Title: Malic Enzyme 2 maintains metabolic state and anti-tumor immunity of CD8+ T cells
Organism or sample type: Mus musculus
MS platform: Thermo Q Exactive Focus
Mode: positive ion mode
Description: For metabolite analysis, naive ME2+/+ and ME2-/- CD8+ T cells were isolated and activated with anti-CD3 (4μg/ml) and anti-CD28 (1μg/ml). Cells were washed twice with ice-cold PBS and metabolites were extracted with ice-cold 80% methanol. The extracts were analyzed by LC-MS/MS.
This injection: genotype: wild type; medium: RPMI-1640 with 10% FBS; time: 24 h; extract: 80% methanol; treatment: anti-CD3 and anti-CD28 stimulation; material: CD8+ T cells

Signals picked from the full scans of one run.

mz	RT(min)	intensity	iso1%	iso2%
553.539	7.88	2.2e5	-	-
228.269	7.88	2.1e5	-	-
464.314	7.88	1.6e5	-	-
566.455	7.88	1.4e5	-	-
526.293	7.88	1.2e5	-	-
550.387	7.89	2.1e6	28	-
570.356	7.89	7.6e5	29	-
568.340	7.89	6.7e5	31	-
538.387	7.89	5.4e5	29	-
184.073	7.89	3.6e5	-	-
538.423	7.89	3.2e5	-	-
502.293	7.89	2.6e5	-	-
343.005	7.89	2.0e5	-	-
875.551	7.89	1.8e5	-	-
552.541	7.89	1.3e5	-	-
505.048	7.89	1.3e5	-	-
544.340	7.91	2.3e6	34	-
548.371	7.91	2.3e6	30	-
546.355	7.91	2.2e6	29	-
329.316	7.91	1.2e6	23	-
438.298	7.91	1.1e6	29	-
181.037	7.91	7.3e5	-	-
102.128	7.91	5.9e5	-	-
720.020	7.91	4.2e5	-	-
268.263	7.91	4.0e5	-	-
536.371	7.91	3.1e5	-	-
285.290	7.91	1.8e5	-	-
506.360	7.91	1.8e5	-	-
200.237	7.91	1.5e5	-	-
737.991	7.91	1.2e5	-	-
369.026	7.91	1.1e5	-	-
510.392	7.92	1.5e6	30	-
499.057	7.92	1.0e6	-	-
658.067	7.92	6.4e5	12	104
79.230	7.92	6.4e5	-	-
715.544	7.92	4.3e5	-	-
393.050	7.92	4.3e5	-	-
503.051	7.92	3.9e5	-	-
281.095	7.92	3.5e5	-	-
79.673	7.92	2.6e5	-	-
78.786	7.92	2.5e5	-	-
402.358	7.92	2.2e5	-	-
476.307	7.92	1.8e5	-	-
432.280	7.92	1.6e5	-	-
343.296	7.92	1.5e5	-	-
344.228	7.92	1.3e5	-	-
508.376	7.94	2.3e6	27	-
719.058	7.94	2.2e6	-	-
518.322	7.94	1.7e6	27	-
448.050	7.94	8.6e5	-	-
508.340	7.94	6.1e5	35	-
79.008	7.94	5.1e5	-	-
495.063	7.94	3.0e5	-	-
186.222	7.94	2.9e5	-	-
181.999	7.94	2.8e5	-	-
341.305	7.94	2.7e5	-	-
504.307	7.94	2.6e5	-	-
183.996	7.94	2.6e5	-	-
230.248	7.94	2.5e5	-	-
478.330	7.94	2.2e5	-	-
735.994	7.94	1.9e5	-	-
124.085	7.94	1.7e5	-	-
185.993	7.94	1.2e5	-	-
721.055	7.95	7.4e5	-	-
480.308	7.95	6.7e5	20	-
504.343	7.95	1.6e5	-	-
878.546	7.95	1.5e5	-	-
290.002	7.95	1.4e5	-	-
313.274	7.95	1.4e5	-	-
454.293	7.97	1.8e6	21	-
664.058	7.97	2.9e5	-	-
240.232	7.97	2.8e5	-	-
388.254	7.97	1.8e5	-	-
468.308	7.98	1.9e6	24	-
301.285	7.98	7.8e5	21	-
440.313	7.98	2.1e5	-	-
454.329	8.00	2.3e5	-	-
520.332	8.01	1.1e5	-	-
414.300	8.04	1.4e5	-	-
124.087	8.06	2.4e5	-	-
269.062	8.07	1.3e5	-	-
570.283	8.09	1.2e5	-	-
714.029	8.10	2.3e5	-	-
524.298	8.10	1.5e5	-	-
114.066	8.12	1.2e6	-	-
526.314	8.12	4.9e5	32	-
716.027	8.12	4.6e5	-	-
733.996	8.12	1.8e5	-	-
86.060	8.13	3.8e5	-	-
722.017	8.13	2.3e5	-	-
361.274	8.15	2.6e5	-	-
621.304	8.15	1.4e5	-	-
718.023	8.16	5.2e5	-	-
137.046	8.18	1.7e5	-	-
217.107	8.18	1.2e5	-	-
583.324	8.20	2.5e5	-	-
601.335	8.20	1.5e5	-	-
121.040	8.21	1.9e5	-	-
146.980	8.23	8.3e5	-	-
540.330	8.23	2.0e5	62	-
